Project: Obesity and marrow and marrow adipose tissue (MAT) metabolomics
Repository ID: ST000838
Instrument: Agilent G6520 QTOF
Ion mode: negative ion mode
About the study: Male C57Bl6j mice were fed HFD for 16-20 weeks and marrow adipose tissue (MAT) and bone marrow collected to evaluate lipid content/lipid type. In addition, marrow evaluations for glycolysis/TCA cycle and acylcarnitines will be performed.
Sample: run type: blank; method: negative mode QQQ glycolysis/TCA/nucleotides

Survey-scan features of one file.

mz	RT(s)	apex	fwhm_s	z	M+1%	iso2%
676.325	122	9.6e2	22	-	-	-
365.142	122	8.9e2	18	-	-	-
260.923	122	8.3e2	7	-	-	-
660.310	122	6.4e2	11	-	-	-
658.301	122	6.3e2	8	-	-	-
544.241	123	1.2e3	7	-	-	-
528.260	123	1.2e3	15	-	-	-
367.137	123	1.2e3	13	-	-	-
651.301	123	1.0e3	9	-	-	-
560.258	123	9.3e2	19	-	-	-
360.148	123	8.8e2	7	-	-	-
512.246	123	8.8e2	7	-	-	-
591.266	123	8.5e2	5	-	-	-
609.282	123	7.8e2	6	-	-	-
164.839	123	6.4e2	10	-	-	-
484.227	124	1.3e3	9	-	-	-
390.136	124	9.0e2	12	-	-	-
653.304	124	8.4e2	4	-	-	-
395.165	124	7.9e2	11	-	-	-
512.256	124	7.7e2	6	-	-	-
108.902	124	7.6e2	17	-	-	-
138.892	124	7.4e2	12	-	-	-
284.775	124	6.9e2	9	-	-	-
435.198	124	5.9e2	9	-	-	-
276.052	125	9.3e2	7	-	-	-
290.074	125	6.5e2	15	-	-	-
506.230	125	5.8e2	11	-	-	-
399.165	126	1.1e3	9	-	-	-
558.253	126	1.1e3	19	-	-	-
692.308	126	9.1e2	13	-	-	-
518.224	126	7.7e2	8	-	-	-
351.136	126	7.5e2	4	-	-	-
135.031	126	5.6e2	9	-	-	-
355.145	127	1.1e3	9	-	-	-
683.329	127	6.6e2	6	-	-	-
134.999	127	6.6e2	11	-	-	-
805.371	127	6.1e2	7	-	-	-
489.223	128	1.1e3	7	-	-	-
262.061	128	1.0e3	17	-	-	-
530.248	128	9.7e2	8	-	-	-
498.237	128	9.5e2	21	-	-	-
593.257	128	9.4e2	6	-	-	-
428.183	128	9.0e2	10	-	-	-
275.072	128	8.4e2	8	-	-	-
632.286	128	7.5e2	22	-	-	-
119.036	129	1.0e3	11	-	-	-
417.180	129	8.3e2	11	-	-	-
212.975	129	7.8e2	11	-	-	-
713.340	129	7.7e2	13	-	-	-
130.948	129	7.5e2	9	-	-	-
344.113	129	5.9e2	8	-	-	-
805.990	129	5.6e2	15	-	-	-
347.093	130	1.2e3	9	-	-	-
386.153	130	1.1e3	15	-	-	-
484.235	130	1.0e3	10	-	-	-
618.286	130	9.7e2	6	-	-	-
528.251	130	8.6e2	4	-	-	-
177.905	130	5.8e2	8	-	-	-
364.132	130	5.6e2	6	-	-	-
407.191	131	1.1e3	8	-	-	-
117.025	131	9.4e2	9	-	-	-
421.200	131	8.8e2	13	-	-	-
578.258	131	6.3e2	8	-	-	-
112.987	131	6.1e2	7	-	-	-
562.256	132	7.2e2	17	-	-	-
245.044	133	1.3e3	12	-	-	-
645.306	133	1.2e3	15	-	-	-
539.255	133	1.2e3	11	-	-	-
605.277	133	1.0e3	15	-	-	-
275.068	133	6.4e2	6	-	-	-
523.254	134	1.2e3	10	-	-	-
709.330	134	1.2e3	8	-	-	-
581.288	134	1.2e3	7	-	-	-
703.329	134	1.1e3	11	-	-	-
725.339	134	9.9e2	9	-	-	-
745.346	134	9.1e2	14	-	-	-
719.326	134	8.7e2	13	-	-	-
701.325	134	8.5e2	4	-	-	-
600.294	134	6.4e2	5	-	-	-
821.385	134	6.1e2	11	-	-	-
787.386	134	5.8e2	7	-	-	-
637.316	135	1.2e3	8	-	-	-
781.364	135	1.2e3	5	-	-	-
767.353	135	1.2e3	6	-	-	-
685.332	135	1.1e3	9	-	-	-
405.176	135	1.1e3	9	-	-	-
797.370	135	1.1e3	6	-	-	-
729.357	135	9.9e2	7	-	-	-
779.362	135	9.8e2	6	-	-	-
761.351	135	9.6e2	6	-	-	-
805.390	135	9.5e2	3	-	-	-
375.163	135	9.5e2	6	-	-	-
777.361	135	8.7e2	4	-	-	-
751.346	135	8.6e2	14	-	-	-
468.239	135	7.9e2	5	-	-	-
257.821	135	6.4e2	6	-	-	-
309.108	135	6.1e2	13	-	-	-
759.361	135	5.7e2	6	-	-	-
313.910	136	1.2e3	37	-	-	-
380.908	136	1.2e3	6	-	-	-
172.841	136	1.0e3	5	-	-	-
994.946	136	9.1e2	5	-	-	-
830.951	136	9.0e2	4	-	-	-
780.958	136	7.2e2	5	-	-	-
154.874	136	6.8e2	8	-	-	-
180.858	137	1.1e3	4	-	-	-
195.906	137	9.5e2	19	-	-	-
444.241	137	7.7e2	14	-	-	-
176.896	137	6.6e2	22	-	-	-
644.965	138	1.1e3	6	-	-	-
480.973	138	8.9e2	14	-	-	-
594.964	138	7.5e2	6	-	-	-
194.986	138	7.4e2	10	-	-	-
494.972	138	7.1e2	15	-	-	-
279.232	138	5.6e2	6	-	-	-
444.977	139	1.1e3	12	-	-	-
580.967	139	7.9e2	7	-	-	-
530.971	140	1.0e3	10	-	-	-
394.978	141	9.3e2	23	-	-	-
111.001	141	8.9e2	20	-	-	-
530.323	141	6.4e2	13	-	-	-
195.033	141	5.8e2	30	-	-	-
338.897	142	6.6e2	55	-	-	-
270.901	142	5.5e2	5	-	-	-
227.203	143	1.3e3	18	-	-	-
325.016	143	1.2e3	6	-	-	-
440.875	143	6.8e2	26	-	-	-
209.067	144	9.2e2	81	-	-	-
335.906	144	8.3e2	9	-	-	-
119.023	146	7.9e2	10	-	-	-
305.083	146	7.1e2	6	-	-	-
194.989	146	6.3e2	12	-	-	-
463.269	147	7.4e2	37	-	-	-
177.039	147	5.6e2	15	-	-	-
269.250	148	7.2e2	27	-	-	-
250.979	149	9.3e2	9	-	-	-
372.136	149	6.5e2	5	-	-	-
331.097	149	6.2e2	13	-	-	-
209.065	150	7.9e2	6	-	-	-
288.068	150	7.6e2	13	-	-	-
624.330	150	5.9e2	10	-	-	-
136.934	150	5.5e2	14	-	-	-
180.991	151	1.2e3	28	-	-	-
389.022	151	6.3e2	13	-	-	-
462.269	151	5.6e2	11	-	-	-
276.938	152	6.3e2	12	-	-	-
297.032	152	5.4e2	16	-	-	-
132.870	153	7.2e2	5	-	-	-
309.175	154	8.6e2	7	-	-	-
337.901	155	8.5e2	52	-	-	-
193.057	155	7.4e2	18	-	-	-
290.911	156	8.8e2	19	-	-	-
244.986	156	5.7e2	47	-	-	-
290.907	157	8.0e2	6	-	-	-
365.031	157	6.7e2	9	-	-	-
347.092	157	6.3e2	9	-	-	-
426.971	157	6.1e2	6	-	-	-
577.130	159	1.2e3	7	1	40	-
372.138	160	6.4e2	5	-	-	-
270.904	160	6.0e2	10	-	-	-
173.959	161	1.2e3	39	-	-	-
299.202	161	9.0e2	17	-	-	-
288.072	161	6.3e2	19	-	-	-
157.125	161	6.3e2	24	-	-	-
389.017	161	5.6e2	8	-	-	-
434.973	161	5.5e2	20	-	-	-
276.930	162	5.8e2	9	-	-	-
488.389	163	6.7e2	12	-	-	-
270.900	163	6.1e2	11	-	-	-
259.923	164	9.1e2	34	-	-	-
199.169	164	5.7e2	6	-	-	-
366.891	166	1.0e3	40	-	-	-
311.295	166	9.3e2	13	-	-	-
262.068	166	6.7e2	9	-	-	-
396.867	167	1.1e3	87	-	-	-
177.042	167	8.7e2	38	-	-	-
365.893	167	5.5e2	41	-	-	-
331.099	168	9.1e2	29	-	-	-
503.271	168	7.6e2	11	-	-	-
624.331	168	5.9e2	12	-	-	-
430.979	169	6.9e2	13	-	-	-
486.249	170	5.7e2	11	-	-	-
460.358	171	6.4e2	10	-	-	-
250.040	173	1.1e3	22	-	-	-
250.981	173	8.9e2	22	-	-	-
430.976	173	7.8e2	80	-	-	-
329.098	174	1.2e3	9	-	-	-
529.293	174	6.1e2	30	-	-	-
211.062	174	5.7e2	19	-	-	-
211.933	175	1.1e3	122	-	-	-
335.904	175	8.8e2	44	-	-	-
341.034	175	7.3e2	33	-	-	-
332.917	176	9.2e2	139	-	-	-
193.060	177	1.0e3	15	-	-	-
472.253	177	6.5e2	14	-	-	-
488.276	177	6.2e2	35	-	-	-
275.109	177	5.7e2	4	-	-	-
430.981	178	6.3e2	8	-	-	-
389.119	178	5.8e2	16	-	-	-
311.911	179	1.1e3	59	-	-	-
503.273	179	7.5e2	8	1	51	-
445.229	179	6.1e2	20	-	-	-
288.070	181	9.8e2	59	-	-	-
313.912	181	8.6e2	38	-	-	-
275.105	181	6.6e2	6	-	-	-
259.921	181	5.9e2	7	-	-	-
297.151	181	5.6e2	7	-	-	-
347.090	182	9.0e2	46	-	-	-
212.932	182	8.9e2	52	-	-	-
501.257	182	6.9e2	8	-	-	-
502.256	182	5.5e2	39	-	-	-
225.081	183	5.6e2	15	-	-	-
279.237	183	5.6e2	20	-	-	-
290.907	184	1.0e3	20	-	-	-
624.324	184	6.4e2	55	-	-	-
415.183	184	5.5e2	10	-	-	-
516.273	184	5.5e2	12	-	-	-
326.024	185	7.6e2	47	-	-	-
262.065	185	7.2e2	62	-	-	-
365.034	185	6.8e2	10	-	-	-
380.909	186	6.1e2	25	-	-	-
587.351	187	6.1e2	22	-	-	-
304.064	188	6.0e2	16	-	-	-
253.021	190	7.7e2	8	-	-	-
489.274	191	1.0e3	30	-	-	-
265.150	192	1.1e3	36	-	-	-
119.021	192	1.0e3	22	-	-	-
317.098	193	7.0e2	32	-	-	-
341.033	195	8.0e2	22	-	-	-
275.107	195	6.1e2	8	-	-	-
331.100	196	8.3e2	16	-	-	-
193.068	196	8.3e2	13	-	-	-
297.156	196	5.4e2	6	-	-	-
335.901	197	7.2e2	16	-	-	-
213.187	197	5.9e2	20	-	-	-
327.019	198	1.0e3	16	-	-	-
309.103	198	6.0e2	15	-	-	-
403.193	199	8.4e2	32	-	-	-
297.151	199	6.1e2	7	-	-	-
290.067	200	5.5e2	6	-	-	-
196.905	200	5.5e2	56	-	-	-
388.141	201	6.4e2	12	-	-	-
212.930	202	9.6e2	22	-	-	-
335.904	202	8.5e2	18	-	-	-
365.892	202	6.9e2	17	-	-	-
270.899	202	6.9e2	19	-	-	-
517.268	202	5.7e2	11	-	-	-
503.271	203	9.6e2	88	-	-	-
489.277	203	7.9e2	5	-	-	-
318.067	203	7.1e2	7	-	-	-
235.923	203	6.4e2	25	-	-	-
515.278	204	7.2e2	35	-	-	-
225.079	204	5.7e2	9	-	-	-
250.040	205	1.1e3	12	-	-	-
529.288	205	8.9e2	11	-	-	-
193.072	205	8.4e2	12	-	-	-
304.066	205	6.4e2	14	-	-	-
421.229	206	1.0e3	7	-	-	-
276.052	206	9.7e2	57	-	-	-
415.183	206	7.0e2	10	-	-	-
260.918	206	5.7e2	16	-	-	-
153.870	207	6.0e2	13	-	-	-
141.018	207	6.0e2	37	-	-	-
389.125	208	7.6e2	13	-	-	-
116.929	208	5.8e2	13	-	-	-
119.026	209	8.0e2	5	-	-	-
477.232	209	5.5e2	11	-	-	-
444.235	210	5.6e2	15	-	-	-
341.032	211	7.6e2	8	-	-	-
297.028	211	7.3e2	11	-	-	-
445.227	211	6.5e2	12	-	-	-
153.024	211	6.4e2	11	-	-	-
440.874	212	5.9e2	26	-	-	-
136.933	212	5.5e2	10	-	-	-
259.924	213	8.1e2	44	-	-	-
419.208	213	6.0e2	7	-	-	-
260.921	213	5.5e2	17	-	-	-
338.900	213	5.5e2	17	-	-	-
177.043	214	1.1e3	81	-	-	-
211.064	214	1.0e3	23	-	-	-
227.061	214	7.3e2	11	-	-	-
461.260	216	9.7e2	10	-	-	-
531.298	216	6.2e2	4	-	-	-
517.269	216	6.2e2	11	-	-	-
299.204	216	5.9e2	14	-	-	-
164.838	217	8.3e2	114	-	-	-
394.981	217	5.4e2	12	-	-	-
311.910	218	1.2e3	109	-	-	-
389.023	218	8.5e2	7	-	-	-
253.019	218	8.2e2	4	-	-	-
329.153	218	6.0e2	11	-	-	-
291.105	218	5.5e2	16	-	-	-
241.220	219	8.4e2	7	-	-	-
326.019	219	6.8e2	13	-	-	-
327.021	220	1.3e3	19	-	-	-
119.021	221	8.8e2	8	-	-	-
489.278	221	8.1e2	13	-	-	-
136.933	221	5.5e2	12	-	-	-
297.028	223	9.3e2	18	-	-	-
501.265	223	9.2e2	34	-	-	-
422.230	223	6.5e2	13	-	-	-
337.900	224	9.1e2	17	-	-	-
313.908	224	9.0e2	8	-	-	-
197.049	224	7.8e2	15	-	-	-
350.867	224	7.5e2	17	-	-	-
299.198	224	7.4e2	7	-	-	-
488.276	224	7.3e2	14	-	-	-
270.904	224	7.3e2	11	-	-	-
350.862	225	6.8e2	9	-	-	-
241.218	226	1.0e3	24	-	-	-
288.067	226	1.0e3	19	-	-	-
195.906	226	6.7e2	20	-	-	-
225.079	226	5.5e2	16	-	-	-
194.986	227	7.1e2	12	-	-	-
472.245	227	6.8e2	44	-	-	-
116.929	227	5.7e2	58	-	-	-
486.259	228	6.4e2	7	-	-	-
431.190	228	6.4e2	9	-	-	-
162.841	229	1.1e3	12	-	-	-
212.931	229	8.4e2	36	-	-	-
263.057	230	1.2e3	73	-	-	-
119.018	230	1.1e3	12	-	-	-
253.020	230	7.7e2	6	-	-	-
388.136	230	7.6e2	81	-	-	-
331.925	230	5.4e2	14	-	-	-
529.283	231	7.8e2	32	-	-	-
502.257	231	6.5e2	21	-	-	-
380.978	232	9.7e2	29	-	-	-
489.276	232	8.7e2	43	-	-	-
529.292	232	7.4e2	12	-	-	-
389.018	232	6.0e2	34	-	-	-
347.097	233	7.9e2	9	-	-	-
250.980	233	7.6e2	16	-	-	-
270.899	233	7.3e2	19	-	-	-
337.898	233	6.2e2	10	-	-	-
330.088	233	5.7e2	26	-	-	-
389.120	234	8.2e2	25	-	-	-
135.895	234	7.8e2	13	-	-	-
515.283	234	6.6e2	14	-	-	-
415.184	234	5.6e2	32	-	-	-
329.095	235	1.3e3	32	-	-	-
230.987	235	1.2e3	25	-	-	-
273.886	235	5.4e2	10	-	-	-
366.891	236	1.2e3	5	-	-	-
250.041	236	1.1e3	41	-	-	-
486.253	236	9.8e2	45	-	-	-
331.102	236	8.9e2	17	-	-	-
193.061	236	8.8e2	9	-	-	-
209.064	236	8.2e2	19	-	-	-
195.033	236	5.9e2	30	-	-	-
289.115	237	6.6e2	7	-	-	-
444.982	237	6.1e2	30	-	-	-
275.106	237	5.8e2	7	-	-	-
624.324	238	7.2e2	36	-	-	-
276.051	239	8.1e2	9	-	-	-
311.907	241	1.0e3	12	-	-	-
209.068	241	9.3e2	23	-	-	-
181.006	241	9.0e2	6	-	-	-
257.931	241	8.8e2	11	-	-	-
260.919	243	7.0e2	20	-	-	-
350.862	243	7.0e2	40	-	-	-
365.030	244	7.4e2	14	-	-	-
213.043	244	7.2e2	9	-	-	-
372.137	245	1.1e3	85	-	-	-
289.121	245	8.7e2	13	-	-	-
195.907	245	5.5e2	8	-	-	-
259.923	246	7.6e2	49	-	-	-
487.280	248	1.2e3	10	-	-	-
253.018	248	7.3e2	18	-	-	-
213.047	248	6.2e2	17	-	-	-
501.262	249	7.1e2	16	-	-	-
136.931	249	6.6e2	15	-	-	-
515.280	250	6.9e2	53	-	-	-
434.974	250	6.5e2	87	-	-	-
291.101	250	6.3e2	16	-	-	-
276.932	251	8.6e2	63	-	-	-
304.064	252	5.9e2	41	-	-	-
199.172	253	6.2e2	35	-	-	-
389.126	253	6.0e2	6	-	-	-
213.044	255	6.7e2	8	-	-	-
365.890	256	7.7e2	88	-	-	-
415.176	256	6.3e2	18	-	-	-
421.231	257	1.2e3	16	-	-	-
119.026	257	9.3e2	11	-	-	-
330.090	257	6.8e2	12	-	-	-
270.897	257	6.1e2	6	-	-	-
365.036	257	5.8e2	16	-	-	-
461.266	257	9.9e2	78	-	-	-
335.904	257	9.1e2	88	-	-	-
501.266	257	8.5e2	39	-	-	-
503.279	257	7.0e2	15	-	-	-
388.133	258	8.8e2	33	-	-	-
275.111	258	7.8e2	8	-	-	-
486.248	258	6.0e2	6	-	-	-
269.245	258	6.0e2	9	-	-	-
299.199	258	5.5e2	11	-	-	-
402.998	259	6.1e2	42	-	-	-
458.219	259	5.6e2	15	-	-	-
119.022	260	1.1e3	27	-	-	-
624.320	260	6.1e2	13	-	-	-
